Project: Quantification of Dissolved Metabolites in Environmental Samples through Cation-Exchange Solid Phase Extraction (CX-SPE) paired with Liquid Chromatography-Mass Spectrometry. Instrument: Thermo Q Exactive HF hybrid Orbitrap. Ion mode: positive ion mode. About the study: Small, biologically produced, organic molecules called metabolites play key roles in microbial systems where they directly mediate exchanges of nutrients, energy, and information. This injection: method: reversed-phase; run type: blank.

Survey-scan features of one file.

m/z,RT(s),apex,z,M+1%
122.556,495,6.1e4,-,-
111.021,495,3.8e5,-,-
209.077,495,1.8e5,-,-
227.203,495,6.6e4,-,-
223.000,495,6.4e4,-,-
102.028,496,1.1e5,-,-
448.249,496,9.7e4,1,36
122.539,496,5.4e4,-,-
102.092,497,1.6e5,-,-
226.193,497,7.8e4,-,-
421.049,497,8.7e4,1,31
470.233,497,8.0e4,-,-
199.566,497,5.3e4,-,-
290.031,497,4.9e4,-,-
132.004,497,5.7e4,-,-
371.233,498,8.5e4,1,33
277.180,498,6.8e4,-,-
220.070,498,6.1e4,-,-
229.075,498,5.5e4,-,-
255.102,498,1.3e5,-,-
237.091,498,1.1e5,-,-
155.994,499,1.3e5,-,-
189.091,499,1.2e5,-,-
195.994,499,8.9e4,-,-
460.195,500,1.1e5,-,-
341.244,500,1.0e5,-,-
350.175,500,8.9e4,-,-
128.036,501,5.9e4,-,-
223.001,501,5.4e4,-,-
257.081,501,5.0e4,-,-
275.164,502,1.9e5,-,-
420.166,502,1.2e5,-,-
412.067,502,8.5e4,-,-
183.989,502,5.1e4,-,-
181.014,502,5.5e4,-,-
342.134,502,6.4e4,-,-
392.134,503,2.5e5,-,-
209.077,503,1.6e5,-,-
252.244,503,1.4e5,-,-
397.090,503,1.1e5,-,-
